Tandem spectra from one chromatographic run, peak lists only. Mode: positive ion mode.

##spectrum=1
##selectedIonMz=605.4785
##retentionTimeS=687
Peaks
[131.0832:9]
[158.9627:13]
[184.8868:7]
[190.0972:6]
[211.1275:7]
[226.9473:12]
[234.1188:7]
[265.9641:8]
[268.2926:8]
[282.2827:6]
[282.3136:7]
[302.2121:7]
[313.2778:14]
[314.2825:7]
[319.1633:7]
[333.2496:8]
[333.9657:8]
[337.2325:10]
[338.3427:6]
[362.9298:7]
[365.2691:7]
[409.1410:7]
[437.2397:13]
[463.3238:6]
[469.4054:8]
[475.3444:9]
[522.4521:7]
[525.2809:7]
[535.4283:10]
[563.3773:16]
[602.4661:12]
[603.3610:11]
[603.4184:14]
[603.4505:22]
[603.5195:7]
[605.4733:100]

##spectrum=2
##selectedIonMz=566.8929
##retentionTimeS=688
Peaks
[90.9780:7]
[136.1141:12]
[147.1132:7]
[151.1138:13]
[158.9640:30]
[159.9688:7]
[226.9514:60]
[227.9553:11]
[229.2417:7]
[264.0619:7]
[265.9655:17]
[294.9382:45]
[297.0707:7]
[297.9151:8]
[308.9566:8]
[323.1438:7]
[354.2356:7]
[362.9264:100]
[375.2541:10]
[376.2585:9]
[430.9151:80]
[431.9114:13]
[445.3003:7]
[519.4614:11]
[522.5130:7]
[522.5560:15]
[526.3961:7]
[547.4949:7]
[549.3381:7]
[562.3352:8]
[563.3774:9]
[563.4634:11]
[564.4363:9]
[564.5082:7]
[564.6107:8]
[565.3513:52]

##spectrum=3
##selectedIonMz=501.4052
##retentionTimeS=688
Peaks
[126.0221:10]
[132.8804:11]
[133.0801:9]
[158.9631:22]
[187.1371:9]
[210.1109:8]
[211.0698:11]
[226.9500:100]
[227.9609:10]
[228.9556:9]
[270.2163:10]
[284.8058:8]
[293.2051:11]
[301.2013:10]
[362.9264:25]
[365.1894:8]
[369.0905:8]
[388.8511:9]
[389.2408:10]
[390.8524:9]
[392.3805:8]
[397.0740:9]
[401.3138:37]
[402.3182:34]
[430.9114:8]
[431.9417:12]
[458.3083:8]
[458.9519:9]
[459.3678:13]
[473.4059:12]
[485.3376:10]
[498.3993:8]
[498.8114:9]
[499.2483:9]
[499.4117:9]
[499.7764:8]

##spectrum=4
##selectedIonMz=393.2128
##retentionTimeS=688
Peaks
[58.0165:7]
[90.9761:6]
[111.0879:8]
[157.8838:7]
[158.9679:5]
[178.9839:6]
[189.0861:5]
[226.9501:11]
[256.9637:5]
[308.9321:6]
[315.1512:6]
[362.7029:6]
[370.8208:6]
[390.3705:92]
[390.4321:4]
[391.1813:7]
[391.2082:18]
[391.2853:6]
[391.3697:74]
[393.2111:100]

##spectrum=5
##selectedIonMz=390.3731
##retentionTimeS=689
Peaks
[120.9905:4]
[133.0870:3]
[149.0288:3]
[167.0380:5]
[177.1117:3]
[184.8950:4]
[185.8814:3]
[188.9849:4]
[243.1233:4]
[301.1253:4]
[371.2310:3]
[372.0098:3]
[388.1853:4]
[388.2245:4]
[388.2637:3]
[390.3694:100]

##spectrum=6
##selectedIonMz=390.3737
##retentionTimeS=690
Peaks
[45.9773:1]
[149.0228:1]
[165.0071:1]
[223.2607:1]
[254.8649:1]
[257.1258:1]
[303.1042:1]
[306.7638:1]
[320.2347:1]
[334.1007:1]
[371.2364:1]
[387.2768:1]
[388.2001:1]
[388.3626:1]
[388.4051:1]
[390.3704:100]

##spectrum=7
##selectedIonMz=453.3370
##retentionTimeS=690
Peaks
[147.0795:7]
[167.9941:7]
[175.0098:7]
[184.8924:12]
[187.0359:39]
[246.1086:7]
[252.8720:5]
[289.0813:6]
[300.3248:8]
[320.8654:8]
[388.8540:10]
[393.1972:6]
[413.2539:9]
[414.1728:7]
[440.7513:7]
[451.2179:8]
[451.2645:7]
[453.3334:100]

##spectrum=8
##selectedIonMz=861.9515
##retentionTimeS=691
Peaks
[138.1745:3]
[146.1373:3]
[158.9661:4]
[171.0124:2]
[216.9188:4]
[226.9508:4]
[245.0233:3]
[265.1725:2]
[294.9376:2]
[297.1669:3]
[303.0695:3]
[319.8965:2]
[320.8690:3]
[334.2135:2]
[344.0392:2]
[377.2606:2]
[383.2527:2]
[388.8406:2]
[430.9150:2]
[441.2888:4]
[453.1677:2]
[463.3029:3]
[492.4801:3]
[492.5568:2]
[493.7794:2]
[494.5659:100]
[495.1922:2]
[495.5694:35]
[496.5705:10]
[506.2938:2]
[604.4630:2]
[609.1990:3]
[722.4626:2]
[841.6490:2]
[859.5391:22]
[859.6878:3]

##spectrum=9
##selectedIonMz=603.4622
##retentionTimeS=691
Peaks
[122.0942:9]
[156.1482:9]
[158.9638:17]
[165.0531:8]
[216.1017:7]
[218.1003:9]
[226.9519:14]
[235.1373:9]
[243.1297:7]
[254.0871:9]
[259.1306:8]
[291.1918:13]
[292.1824:8]
[296.3030:8]
[313.2744:16]
[318.1866:8]
[362.9258:10]
[390.3098:8]
[399.1153:8]
[401.9346:8]
[430.2395:10]
[430.9292:10]
[463.3286:10]
[464.5031:8]
[469.9321:15]
[484.8470:8]
[521.5796:9]
[525.4872:8]
[534.4116:8]
[561.3746:8]
[563.3876:15]
[564.3940:13]
[570.8580:8]
[601.3568:11]
[601.4515:17]
[603.4600:100]

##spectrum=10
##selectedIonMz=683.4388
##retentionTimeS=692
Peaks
[107.9700:8]
[146.1169:8]
[158.9628:9]
[172.1151:8]
[196.1098:7]
[226.9509:13]
[227.9600:7]
[269.1510:8]
[347.2955:10]
[359.1486:8]
[373.2202:8]
[379.9403:8]
[383.0891:8]
[390.8487:8]
[425.2753:7]
[477.0343:7]
[480.2957:8]
[480.8323:9]
[505.2688:8]
[516.8361:8]
[566.8754:7]
[597.3986:7]
[603.5142:7]
[610.8752:8]
[613.3337:8]
[637.0785:9]
[650.3890:8]
[679.5050:14]
[680.3852:8]
[680.4432:7]
[680.8875:9]
[680.9601:8]
[681.3892:12]
[681.4668:13]
[681.5140:13]
[683.4319:100]

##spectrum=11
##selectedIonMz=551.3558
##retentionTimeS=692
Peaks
[75.9613:8]
[86.9554:11]
[95.0839:10]
[111.0397:9]
[130.1553:9]
[157.1046:11]
[197.9732:11]
[198.1805:9]
[213.0029:8]
[226.9515:10]
[232.9056:8]
[234.0338:8]
[235.2013:8]
[254.2794:16]
[267.1629:8]
[283.3071:9]
[291.2306:9]
[313.2781:11]
[324.2110:12]
[383.2099:9]
[449.3626:10]
[465.2365:10]
[467.4030:9]
[481.2611:17]
[485.1275:8]
[491.4207:8]
[498.4118:9]
[508.4322:8]
[509.2762:8]
[548.3704:9]
[549.2684:9]
[549.3663:14]
[549.3755:10]
[549.6136:8]
[549.8283:12]
[551.3546:100]

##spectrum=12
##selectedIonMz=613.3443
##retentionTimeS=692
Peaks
[113.0622:9]
[125.1087:10]
[159.1142:11]
[177.1251:10]
[183.1780:10]
[208.9385:8]
[210.1370:10]
[226.9511:8]
[270.9695:9]
[285.2433:8]
[329.2330:9]
[331.2257:8]
[351.2567:9]
[353.2738:9]
[366.1982:9]
[371.2926:8]
[375.9706:9]
[420.9686:8]
[430.8961:9]
[430.9250:10]
[451.3012:8]
[529.3398:9]
[555.3207:9]
[567.3589:8]
[573.2667:9]
[576.8510:8]
[576.8885:8]
[591.2706:11]
[598.5276:12]
[610.6543:14]
[611.3396:13]
[611.4252:51]
[611.5155:10]
[611.5696:11]
[611.6505:8]
[613.3385:100]

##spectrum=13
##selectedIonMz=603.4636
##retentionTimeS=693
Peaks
[129.9842:5]
[213.1046:3]
[214.1576:3]
[221.2254:3]
[226.9500:13]
[230.2253:3]
[261.1530:3]
[265.9593:6]
[273.1426:3]
[284.8166:3]
[292.1935:4]
[333.9472:6]
[379.3160:3]
[393.2130:3]
[401.9426:5]
[417.2934:3]
[430.9174:10]
[436.1422:3]
[465.2145:3]
[469.9184:4]
[541.4570:4]
[561.3967:3]
[563.3820:8]
[564.3999:4]
[565.3920:3]
[569.3184:3]
[571.3431:3]
[577.3529:3]
[588.3656:4]
[600.3176:4]
[600.4114:9]
[600.4865:3]
[600.5626:3]
[601.3529:7]
[601.4774:18]
[603.4581:100]

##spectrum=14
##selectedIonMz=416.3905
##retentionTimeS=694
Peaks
[167.0330:5]
[189.0424:5]
[191.0178:5]
[284.9408:5]
[305.1520:5]
[333.0102:5]
[344.4011:4]
[349.1836:11]
[350.1796:4]
[357.1561:4]
[368.3761:5]
[369.4197:5]
[371.2197:5]
[372.2059:5]
[373.9742:5]
[376.9591:4]
[379.1179:4]
[380.2973:4]
[413.2013:4]
[413.2667:6]
[414.2159:3]
[414.2758:8]
[414.4240:5]
[416.3864:100]

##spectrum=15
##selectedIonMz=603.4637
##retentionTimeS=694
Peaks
[155.1103:3]
[173.0827:4]
[221.9719:3]
[226.9498:5]
[227.9539:3]
[246.0898:3]
[265.2664:3]
[265.9611:3]
[266.9752:3]
[267.2182:4]
[291.1920:5]
[292.1909:3]
[294.9532:3]
[297.3144:4]
[319.2205:3]
[335.2616:3]
[345.2437:3]
[347.2244:3]
[356.2839:3]
[362.9274:8]
[401.9335:5]
[405.3059:3]
[427.3792:3]
[444.3057:3]
[469.9232:5]
[471.3179:3]
[473.3336:3]
[525.2950:3]
[538.3386:3]
[538.9991:4]
[561.3771:3]
[563.3867:11]
[564.3956:4]
[599.9793:3]
[601.4729:25]
[603.4579:100]

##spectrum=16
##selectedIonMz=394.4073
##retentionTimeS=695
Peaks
[90.9875:2]
[130.1581:7]
[131.1654:7]
[142.1180:2]
[149.0240:3]
[150.8591:2]
[156.1506:2]
[158.9661:2]
[172.1777:3]
[174.0920:3]
[178.2206:2]
[184.1732:2]
[198.1853:2]
[199.1819:2]
[212.2019:3]
[226.2173:2]
[226.9532:3]
[256.2616:2]
[268.2505:2]
[269.2750:2]
[281.1772:2]
[282.2805:3]
[296.2892:2]
[309.1106:2]
[310.3120:2]
[324.8885:2]
[350.2242:3]
[362.1911:2]
[362.6875:2]
[364.3533:2]
[394.4049:100]

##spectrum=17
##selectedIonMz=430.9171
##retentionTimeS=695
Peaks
[158.9632:50]
[206.1287:6]
[207.1329:8]
[226.9524:100]
[227.9434:6]
[228.9526:6]
[250.8772:8]
[265.9573:7]
[308.1945:6]
[311.2982:15]
[361.3016:6]
[362.9239:8]
[390.0070:6]
[415.2580:10]
[428.2361:6]
[428.3384:6]
[429.1728:11]
[429.2037:7]
[429.3103:22]

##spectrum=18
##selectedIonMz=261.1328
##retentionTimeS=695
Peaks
[59.0183:3]
[90.9781:3]
[92.9707:3]
[127.0341:3]
[174.1157:5]
[175.1150:3]
[203.7980:4]
[234.1799:3]
[259.0761:7]
[259.1183:5]
[259.1722:3]
[259.2910:4]
[261.1295:100]

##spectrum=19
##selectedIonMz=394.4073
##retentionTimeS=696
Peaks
[128.1177:4]
[130.1571:12]
[156.1358:8]
[158.9615:26]
[184.1707:4]
[198.1893:4]
[201.1982:4]
[206.1088:4]
[207.0299:4]
[212.2002:3]
[219.2083:3]
[226.2101:2]
[226.9517:4]
[256.9121:5]
[277.1372:4]
[280.2803:6]
[391.3959:3]
[392.1996:3]
[394.4028:100]

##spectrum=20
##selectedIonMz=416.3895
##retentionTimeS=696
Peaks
[145.9545:3]
[152.1060:3]
[165.0174:3]
[281.0505:3]
[290.0297:4]
[304.0094:4]
[315.1663:3]
[349.1912:6]
[350.1872:4]
[369.3836:4]
[372.2329:3]
[384.2119:4]
[413.3052:3]
[414.2094:3]
[414.2477:4]
[414.3008:6]
[416.3874:100]

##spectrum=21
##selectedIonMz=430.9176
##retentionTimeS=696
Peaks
[72.8881:7]
[90.9743:5]
[158.9625:11]
[203.1179:8]
[226.9520:100]
[227.9584:4]
[228.9513:5]
[261.1306:7]
[265.9650:7]
[268.2083:6]
[294.9377:6]
[362.9235:7]
[368.2298:6]
[375.1993:7]
[403.1734:9]
[415.2570:4]
[428.2456:5]
[428.3222:7]
[429.1627:15]
[429.2437:12]
[429.2896:12]
[429.3241:20]
[429.3914:4]

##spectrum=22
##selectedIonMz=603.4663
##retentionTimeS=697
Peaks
[158.9639:11]
[173.0721:14]
[184.8871:6]
[216.1106:8]
[226.9509:10]
[243.9124:7]
[257.2491:6]
[265.9640:13]
[270.2558:7]
[291.1914:31]
[292.2024:12]
[391.1597:7]
[401.9435:19]
[418.1274:7]
[457.3378:8]
[465.4732:8]
[472.3255:9]
[531.3383:6]
[538.9117:7]
[541.4626:13]
[542.4574:10]
[542.6328:7]
[556.7993:7]
[558.5053:6]
[563.3814:31]
[563.5635:8]
[564.3881:8]
[565.3965:8]
[566.6861:7]
[574.3539:7]
[585.5114:8]
[600.3356:13]
[600.3942:6]
[601.4031:8]
[601.4794:97]
[603.4615:100]

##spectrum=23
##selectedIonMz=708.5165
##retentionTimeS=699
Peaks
[123.1168:2]
[226.9501:2]
[252.8767:2]
[289.9652:2]
[324.2003:3]
[352.4066:2]
[363.1740:2]
[364.2290:3]
[383.2160:2]
[385.1644:2]
[385.2308:2]
[437.1821:2]
[438.9650:2]
[439.2026:20]
[440.2077:12]
[441.7632:3]
[493.3596:3]
[495.2671:100]
[495.4205:2]
[496.2690:37]
[497.2741:7]
[551.3291:52]
[552.3311:27]
[553.3403:6]
[572.1952:2]
[575.1220:2]
[607.3887:11]
[608.3993:7]
[609.3952:3]
[625.3383:2]
[654.7004:2]
[663.4555:69]
[664.4560:36]
[665.4699:5]
[705.4885:4]
[708.5106:62]

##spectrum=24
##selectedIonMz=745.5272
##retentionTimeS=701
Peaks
[161.1263:7]
[226.9520:12]
[242.9217:14]
[251.1633:14]
[252.1618:7]
[266.9872:9]
[267.0847:10]
[267.1921:8]
[271.2020:8]
[289.1387:8]
[291.1897:12]
[301.2151:7]
[329.2292:6]
[333.9586:7]
[336.8417:7]
[362.9277:13]
[377.2294:7]
[383.1532:8]
[463.3412:7]
[470.3764:9]
[492.5373:7]
[495.2641:7]
[517.3511:38]
[518.3533:22]
[519.3409:7]
[547.3575:7]
[607.3873:11]
[663.4529:13]
[664.4577:11]
[677.4328:8]
[685.4363:7]
[742.3636:7]
[742.5089:17]
[743.5078:15]
[743.9696:6]
[745.5213:100]

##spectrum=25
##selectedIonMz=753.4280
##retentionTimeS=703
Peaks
[94.0646:26]
[216.9242:7]
[226.9600:7]
[243.0702:6]
[243.9460:6]
[294.9439:7]
[320.1593:6]
[339.1830:6]
[366.2698:7]
[420.7514:7]
[420.8861:7]
[441.2060:6]
[443.2023:5]
[446.8929:5]
[456.4179:6]
[467.7980:8]
[471.3430:6]
[487.3296:6]
[494.2872:6]
[495.5490:6]
[496.3025:6]
[507.2471:7]
[621.4758:6]
[626.9953:7]
[657.4531:6]
[683.4162:6]
[684.2816:6]
[684.5367:7]
[685.4329:100]
[686.1779:6]
[686.4379:45]
[687.4456:24]
[688.4426:6]
[750.4691:6]
[751.5348:12]
[753.4289:27]

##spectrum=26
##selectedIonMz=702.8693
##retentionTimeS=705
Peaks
[123.1057:9]
[158.9652:58]
[172.0472:9]
[226.9245:10]
[226.9520:87]
[237.1129:10]
[261.1369:11]
[277.1371:9]
[285.1895:10]
[360.8743:10]
[362.9286:25]
[363.9242:9]
[391.1084:10]
[403.9408:11]
[430.9139:75]
[439.2047:27]
[440.2208:9]
[469.9192:9]
[495.2654:100]
[498.9004:35]
[498.9584:10]
[508.7598:10]
[519.3840:9]
[551.3323:27]
[566.8835:25]
[567.3920:9]
[567.8900:18]
[588.4670:9]
[607.3990:14]
[619.5386:10]
[632.3953:9]
[634.8793:11]
[663.4485:40]
[685.4471:10]
[699.4747:14]
[700.3831:14]

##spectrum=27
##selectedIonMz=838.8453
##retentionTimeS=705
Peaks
[54.0469:11]
[67.0574:10]
[109.0813:10]
[123.8599:12]
[138.8397:8]
[158.9647:22]
[173.0778:58]
[174.0842:8]
[176.1437:10]
[179.1225:10]
[203.1110:10]
[226.9529:100]
[227.9561:18]
[237.0148:8]
[265.9607:10]
[278.1187:12]
[294.9381:8]
[295.9434:10]
[362.9257:30]
[430.9149:39]
[431.9420:16]
[498.8977:22]
[537.9035:8]
[566.8836:23]
[567.3899:9]
[585.4678:10]
[603.9836:9]
[634.8749:23]
[702.8611:16]
[703.8601:11]
[770.8464:9]
[772.5076:16]
[772.6374:8]
[802.4949:12]
[834.5333:8]
[837.0754:9]

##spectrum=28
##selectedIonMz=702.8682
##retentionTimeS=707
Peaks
[158.9627:35]
[159.9659:12]
[162.9914:8]
[169.0767:6]
[185.1094:9]
[203.1143:6]
[219.1321:7]
[226.9531:100]
[227.9575:6]
[243.1240:6]
[247.2125:9]
[265.2444:6]
[311.2074:7]
[359.2527:6]
[362.9278:30]
[401.9439:6]
[430.9134:60]
[431.0483:7]
[431.9163:13]
[432.9058:7]
[495.2716:22]
[498.9037:20]
[549.4982:6]
[561.3555:6]
[566.8976:10]
[573.1631:6]
[579.4560:6]
[621.3742:6]
[634.6508:6]
[635.3730:8]
[663.4566:11]
[698.9995:9]
[699.4811:8]
[699.9766:12]
[700.5114:7]
[700.6030:8]

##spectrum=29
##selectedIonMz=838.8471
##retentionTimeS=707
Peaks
[98.1042:7]
[158.9656:29]
[160.9625:6]
[173.0797:31]
[175.0819:8]
[177.1413:8]
[178.1254:7]
[180.0965:8]
[184.8901:6]
[216.9236:6]
[221.1134:6]
[226.9515:100]
[253.0671:13]
[257.0785:7]
[288.1318:7]
[292.1660:7]
[294.9280:10]
[342.1231:7]
[362.9347:10]
[398.2300:6]
[430.9109:26]
[431.9305:8]
[472.2398:7]
[498.8960:8]
[537.9088:7]
[566.8863:23]
[635.8722:7]
[702.8671:24]
[703.4461:7]
[768.5782:10]
[770.8474:9]
[771.4879:8]
[771.8536:10]
[773.5355:7]
[802.0908:7]
[836.5601:8]

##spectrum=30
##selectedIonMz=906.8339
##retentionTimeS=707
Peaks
[147.1257:9]
[158.9628:30]
[189.0894:11]
[226.9513:100]
[245.1016:10]
[246.1036:11]
[283.2675:9]
[292.9705:11]
[310.0148:11]
[353.1624:10]
[356.1045:10]
[357.2095:11]
[362.9282:50]
[368.2623:11]
[401.9402:9]
[407.2886:9]
[431.2359:9]
[460.2204:9]
[464.9160:9]
[469.9254:9]
[494.5679:21]
[498.9058:16]
[522.6039:9]
[529.3959:9]
[535.9276:9]
[566.8930:14]
[574.3931:9]
[634.8767:22]
[702.8671:26]
[704.8659:10]
[770.8584:17]
[843.4854:10]
[890.8798:9]
[894.3286:9]
[903.5623:18]
[904.5626:18]

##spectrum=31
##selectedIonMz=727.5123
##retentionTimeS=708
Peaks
[113.0685:3]
[119.0814:3]
[120.9884:3]
[129.0587:3]
[169.0919:3]
[226.9486:9]
[231.1956:2]
[252.9684:3]
[293.2516:3]
[299.1980:3]
[320.8676:3]
[321.8501:2]
[322.8578:2]
[335.2512:2]
[356.1375:3]
[362.9326:2]
[425.3163:3]
[430.9075:3]
[447.2809:2]
[455.2969:3]
[463.2429:2]
[490.2389:3]
[557.7762:2]
[560.4681:4]
[593.4842:2]
[594.4667:3]
[644.7571:4]
[650.4142:3]
[655.8107:2]
[667.3593:3]
[685.4353:100]
[686.4399:49]
[686.5301:2]
[687.4463:12]
[688.4394:8]
[725.7562:3]

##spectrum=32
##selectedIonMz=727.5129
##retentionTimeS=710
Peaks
[119.0798:5]
[135.0802:5]
[138.0222:4]
[153.0743:6]
[226.9512:11]
[263.1212:5]
[282.9649:5]
[289.1890:5]
[292.2737:5]
[299.1974:5]
[322.1388:5]
[376.2670:5]
[388.8399:4]
[413.3583:5]
[419.9190:4]
[425.1883:5]
[437.1977:4]
[455.4277:5]
[474.3985:5]
[498.8819:5]
[518.2250:5]
[525.3397:5]
[567.9457:5]
[571.4657:5]
[602.6674:4]
[657.3955:5]
[681.4990:4]
[685.4346:100]
[685.6879:6]
[686.4379:37]
[687.4374:8]
[705.4761:7]
[713.4808:4]
[724.4418:5]
[725.4698:9]
[727.5043:49]

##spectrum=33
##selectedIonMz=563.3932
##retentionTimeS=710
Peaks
[143.0141:13]
[149.1331:10]
[156.1354:11]
[158.9651:39]
[165.0937:14]
[206.1369:13]
[209.1482:10]
[215.0902:11]
[226.9527:100]
[227.9547:13]
[256.2675:11]
[287.0607:10]
[293.2544:11]
[293.9671:10]
[294.9355:18]
[356.3622:10]
[362.9256:98]
[407.8695:10]
[430.9133:48]
[443.9316:15]
[449.2141:14]
[490.3922:13]
[498.9074:12]
[515.4288:11]
[523.2178:11]
[529.3103:12]
[529.8169:14]
[543.4570:15]
[544.3760:11]
[560.3822:11]
[560.4675:13]
[560.5220:20]
[561.3279:27]
[561.3980:64]
[561.5259:11]
[563.3920:64]

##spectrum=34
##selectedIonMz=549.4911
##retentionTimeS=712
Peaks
[122.0985:12]
[145.0948:9]
[158.9633:9]
[186.0903:8]
[189.1653:11]
[227.2121:12]
[282.3130:10]
[284.2978:8]
[294.9372:15]
[303.1362:9]
[419.3118:9]
[435.2360:9]
[439.1560:12]
[464.5246:10]
[465.2448:8]
[469.3238:9]
[481.2607:22]
[482.2642:9]
[485.3899:8]
[492.5573:12]
[503.2321:8]
[507.2788:9]
[508.5432:100]
[509.5481:19]
[511.8118:8]
[533.4774:10]
[546.4633:14]
[546.5610:8]
[547.3879:15]
[547.5060:13]
[549.4908:45]

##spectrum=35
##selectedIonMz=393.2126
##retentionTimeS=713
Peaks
[158.9577:9]
[179.9892:6]
[200.2141:5]
[226.9477:10]
[254.9761:5]
[278.2182:5]
[325.0931:6]
[349.1858:5]
[354.8040:5]
[362.1873:6]
[377.1407:5]
[377.1832:6]
[391.1792:5]
[391.2539:5]
[393.2103:100]

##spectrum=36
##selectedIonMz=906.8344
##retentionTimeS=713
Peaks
[129.9919:10]
[183.0514:8]
[216.1046:9]
[226.9499:100]
[228.9557:8]
[284.9105:10]
[294.9362:9]
[310.9118:9]
[339.2239:9]
[355.2404:8]
[362.9255:24]
[363.2752:8]
[389.8498:9]
[395.4261:8]
[430.9071:11]
[431.8964:9]
[432.9208:8]
[463.2899:9]
[469.3282:10]
[492.2459:10]
[494.5618:25]
[508.5382:11]
[526.2077:9]
[563.3854:9]
[594.9298:9]
[625.2683:8]
[634.8699:37]
[651.9022:10]
[702.8658:20]
[741.8962:9]
[770.8518:29]
[826.5091:9]
[872.8753:9]
[903.5673:36]
[903.7311:9]
[904.5588:20]

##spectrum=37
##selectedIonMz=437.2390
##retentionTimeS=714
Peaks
[164.9177:5]
[184.8892:16]
[301.1774:5]
[302.1695:4]
[320.8608:8]
[321.1508:5]
[326.8899:7]
[351.9061:5]
[369.2285:5]
[371.1626:5]
[402.9296:7]
[406.2282:4]
[434.2800:8]
[435.2169:8]
[435.2949:5]
[437.2351:100]

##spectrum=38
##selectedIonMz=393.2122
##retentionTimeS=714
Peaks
[106.9590:5]
[120.0097:6]
[149.0266:6]
[158.9653:9]
[158.9837:5]
[186.8923:5]
[186.9658:5]
[226.9469:5]
[241.1972:6]
[243.0770:5]
[255.7586:7]
[257.0046:5]
[338.2388:5]
[350.8094:5]
[377.3186:5]
[391.1942:6]
[393.2108:100]

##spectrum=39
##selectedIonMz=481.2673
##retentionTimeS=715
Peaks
[140.1467:5]
[226.9473:6]
[242.2833:5]
[261.1080:5]
[265.9542:6]
[270.3343:6]
[278.9026:6]
[283.1765:5]
[394.3308:6]
[396.1429:5]
[407.4525:5]
[408.3610:6]
[415.0320:7]
[439.3341:6]
[441.3063:10]
[442.3035:4]
[442.3364:5]
[445.4183:7]
[478.5440:6]
[479.2085:4]
[479.2559:10]
[479.4090:5]
[481.2608:100]

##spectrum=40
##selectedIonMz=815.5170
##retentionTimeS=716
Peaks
[158.9623:8]
[174.9545:8]
[216.9159:8]
[225.0755:10]
[226.9511:30]
[265.9722:8]
[269.0335:8]
[270.9760:8]
[271.1137:8]
[291.2443:7]
[297.1087:7]
[312.9577:8]
[336.2249:8]
[369.1176:7]
[396.1548:8]
[419.2350:9]
[430.9143:9]
[441.3073:8]
[471.3181:8]
[472.9161:11]
[496.9023:7]
[498.9141:8]
[505.0542:7]
[522.6078:7]
[545.3900:13]
[547.4696:8]
[566.9055:7]
[583.8619:15]
[613.4409:7]
[620.7580:7]
[681.1317:8]
[706.4877:8]
[812.7931:11]
[813.4810:13]
[813.5457:7]
[815.5065:100]

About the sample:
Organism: Cyanobacteria
MS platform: maXis
Study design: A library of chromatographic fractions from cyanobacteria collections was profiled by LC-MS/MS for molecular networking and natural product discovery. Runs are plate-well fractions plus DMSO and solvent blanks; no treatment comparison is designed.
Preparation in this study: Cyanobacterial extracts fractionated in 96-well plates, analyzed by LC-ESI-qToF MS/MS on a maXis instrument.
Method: LC-ESI-qToF MS/MS, maXis
Data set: Cyanobacteria
Repository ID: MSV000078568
